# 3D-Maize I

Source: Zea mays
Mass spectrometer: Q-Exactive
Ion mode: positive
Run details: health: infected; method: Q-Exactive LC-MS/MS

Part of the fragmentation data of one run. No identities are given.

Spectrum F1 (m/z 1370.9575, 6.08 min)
{383.1408, 166}, {439.2032, 465}, {495.2658, 1000}, {496.2693, 323}, {551.3284, 556}, {552.3322, 199}, {607.3912, 507}, {608.3942, 189}, {663.4535, 801}, {664.4571, 348}

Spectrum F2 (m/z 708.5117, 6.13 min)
{383.1404, 293}, {439.2031, 547}, {495.2657, 1000}, {496.2693, 417}, {551.3282, 505}, {552.3314, 230}, {607.3909, 488}, {608.3943, 230}, {663.4535, 333}, {664.4568, 216}

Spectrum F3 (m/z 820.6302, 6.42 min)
{81.0712, 27}, {93.0712, 24}, {95.0870, 40}, {109.1026, 24}, {158.0833, 28}, {283.2627, 168}, {284.2712, 22}, {335.2576, 100}, {336.2679, 29}, {820.6259, 1000}

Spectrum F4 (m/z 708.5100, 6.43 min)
{134.9817, 458}, {495.2654, 696}, {496.2688, 307}, {551.3285, 1000}, {552.3316, 359}, {597.4844, 317}, {607.3904, 599}, {647.4188, 250}, {663.4532, 813}, {664.4567, 611}

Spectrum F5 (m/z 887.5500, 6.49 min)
{110.0729, 171}, {112.0874, 480}, {476.2218, 57}, {548.2482, 126}, {549.2511, 723}, {550.2535, 261}, {591.2702, 63}, {608.2628, 346}, {609.2699, 1000}, {610.2719, 347}

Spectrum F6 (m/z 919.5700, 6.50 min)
{497.2651, 126}, {511.2444, 216}, {571.2668, 301}, {581.2675, 595}, {582.2856, 328}, {609.2756, 265}, {625.2718, 113}, {640.2966, 138}, {641.2984, 1000}, {642.3074, 352}

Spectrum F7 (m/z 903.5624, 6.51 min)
{450.2134, 117}, {473.2351, 189}, {549.2150, 184}, {550.2323, 115}, {575.2675, 250}, {581.2390, 1000}, {582.2431, 582}, {583.2494, 228}, {625.2700, 191}, {661.2996, 151}

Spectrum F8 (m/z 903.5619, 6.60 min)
{450.2132, 144}, {522.2337, 144}, {549.2109, 257}, {575.2758, 137}, {581.2389, 1000}, {582.2455, 735}, {583.2541, 269}, {625.2790, 205}, {626.2827, 164}, {860.5609, 146}

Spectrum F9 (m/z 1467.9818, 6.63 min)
{184.0733, 331}, {405.1432, 77}, {556.1947, 186}, {629.2258, 152}, {659.3594, 119}, {681.3436, 204}, {682.3641, 105}, {937.5847, 991}, {938.5881, 1000}, {939.5919, 251}

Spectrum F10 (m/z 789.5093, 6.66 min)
{81.0713, 37}, {95.0869, 33}, {184.0733, 118}, {198.9742, 110}, {511.2891, 117}, {512.3005, 40}, {533.2720, 209}, {534.2737, 53}, {613.4794, 57}, {789.5118, 1000}

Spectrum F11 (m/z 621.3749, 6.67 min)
{313.1805, 1000}, {314.1850, 166}, {553.3895, 913}, {554.3923, 323}, {555.4083, 113}

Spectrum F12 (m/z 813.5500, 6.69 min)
{81.0711, 209}, {95.0870, 170}, {151.0774, 181}, {180.1384, 509}, {184.0735, 447}, {278.1160, 388}, {313.2742, 324}, {519.3030, 219}, {537.4620, 182}, {813.5439, 1000}

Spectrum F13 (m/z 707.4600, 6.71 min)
{81.0712, 120}, {95.0859, 156}, {109.1029, 99}, {134.9818, 1000}, {283.2680, 95}, {573.4984, 112}, {577.5275, 92}, {595.4697, 582}, {596.4734, 344}, {597.4811, 248}

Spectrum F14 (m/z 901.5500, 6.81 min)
{533.2663, 240}, {547.2367, 130}, {563.2276, 929}, {564.2318, 369}, {581.2518, 267}, {622.2405, 569}, {623.2469, 1000}, {624.2685, 517}, {625.2744, 279}, {901.5618, 317}

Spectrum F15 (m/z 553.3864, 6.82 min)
{199.1328, 136}, {311.2942, 193}, {313.1805, 1000}, {314.1840, 169}, {315.1833, 51}

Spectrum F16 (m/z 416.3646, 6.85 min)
{150.0676, 240}, {151.0754, 1000}, {152.0798, 139}, {164.0833, 42}, {177.0909, 54}, {191.1066, 292}, {192.1102, 44}, {416.3647, 765}

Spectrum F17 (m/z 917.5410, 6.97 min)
{533.2289, 134}, {561.2123, 349}, {579.2231, 1000}, {580.2257, 429}, {593.2414, 180}, {621.2344, 435}, {622.2413, 188}, {638.2376, 214}, {639.2445, 788}, {640.2451, 294}

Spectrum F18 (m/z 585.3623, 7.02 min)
{295.1694, 56}, {312.1786, 66}, {313.1805, 1000}, {314.1841, 195}, {345.1128, 48}, {345.1527, 941}, {346.1555, 206}, {347.1493, 81}

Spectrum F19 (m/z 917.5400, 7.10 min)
{561.2137, 244}, {562.2197, 98}, {579.2238, 1000}, {580.2271, 428}, {621.2337, 201}, {622.2505, 82}, {638.2401, 141}, {639.2444, 793}, {640.2466, 282}, {917.5377, 97}

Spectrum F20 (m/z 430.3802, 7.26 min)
{90.9781, 46}, {136.0900, 47}, {158.9660, 48}, {164.0831, 402}, {165.0910, 1000}, {166.0969, 137}, {205.1256, 153}, {226.9548, 51}, {311.2997, 117}, {430.3802, 818}

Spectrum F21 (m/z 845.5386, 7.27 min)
{95.0870, 81}, {262.2574, 137}, {280.2632, 114}, {497.3072, 119}, {521.3082, 224}, {664.6224, 175}, {665.6268, 178}, {777.5483, 1000}, {778.5498, 700}, {779.5546, 110}

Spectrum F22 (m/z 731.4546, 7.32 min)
{81.0713, 218}, {93.0713, 103}, {95.0860, 256}, {109.1028, 106}, {121.1029, 98}, {134.9818, 1000}, {603.5316, 150}, {619.4695, 638}, {620.4732, 324}, {621.4818, 292}

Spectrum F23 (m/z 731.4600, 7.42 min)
{81.0712, 216}, {93.0714, 118}, {95.0870, 203}, {109.1028, 147}, {134.9836, 1000}, {184.0760, 118}, {603.5323, 188}, {619.4683, 945}, {620.4742, 389}, {621.4820, 342}

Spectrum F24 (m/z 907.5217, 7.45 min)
{495.1659, 357}, {496.1696, 310}, {553.2211, 477}, {554.2252, 212}, {569.2028, 1000}, {570.2052, 529}, {597.1982, 255}, {628.2162, 798}, {629.2212, 1000}, {630.2205, 524}

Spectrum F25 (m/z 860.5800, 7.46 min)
{635.4644, 101}, {792.5956, 1000}, {793.5985, 621}, {794.5992, 140}

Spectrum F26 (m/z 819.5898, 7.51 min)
{87.0454, 77}, {158.1200, 67}, {363.1961, 390}, {431.2629, 196}, {473.2173, 66}, {651.4466, 87}, {753.4540, 196}, {801.5804, 337}, {802.5968, 291}, {819.5938, 1000}

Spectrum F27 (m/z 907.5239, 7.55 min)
{525.2273, 131}, {539.2441, 126}, {553.2205, 1000}, {554.2235, 388}, {569.2023, 205}, {570.2044, 124}, {628.2169, 172}, {629.2294, 414}, {630.2275, 166}, {907.5361, 132}

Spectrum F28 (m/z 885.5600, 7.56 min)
{475.2101, 87}, {519.2396, 140}, {533.2581, 124}, {547.2336, 834}, {548.2369, 305}, {579.2609, 94}, {606.2469, 129}, {607.2541, 1000}, {608.2584, 462}, {609.2608, 93}

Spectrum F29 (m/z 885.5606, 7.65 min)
{519.2415, 88}, {547.2339, 739}, {548.2366, 307}, {549.2421, 78}, {579.2609, 92}, {605.2320, 60}, {606.2477, 99}, {607.2546, 1000}, {608.2584, 421}, {609.2624, 59}

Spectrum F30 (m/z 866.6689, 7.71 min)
{184.0754, 26}, {311.9903, 9}, {327.3109, 8}, {491.8432, 9}, {500.3263, 17}, {638.4960, 9}, {641.5126, 52}, {642.6289, 9}, {775.8531, 9}, {866.6687, 1000}

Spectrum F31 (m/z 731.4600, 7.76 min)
{81.0714, 177}, {86.0979, 141}, {95.0870, 212}, {134.9835, 1000}, {156.9659, 197}, {184.0735, 942}, {619.4688, 763}, {620.4738, 443}, {621.4848, 434}, {731.4581, 760}

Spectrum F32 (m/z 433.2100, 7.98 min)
{83.0503, 52}, {90.9781, 76}, {111.0445, 121}, {155.0703, 1000}, {156.0738, 106}, {173.0809, 164}, {217.1067, 140}, {220.9361, 41}, {389.1882, 66}, {433.2081, 311}

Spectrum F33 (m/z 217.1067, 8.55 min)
{87.0455, 97}, {111.0457, 181}, {155.0703, 539}, {157.0260, 232}, {158.0813, 185}, {173.0810, 255}, {194.9435, 1000}, {195.9440, 143}, {212.9571, 94}, {217.1059, 502}
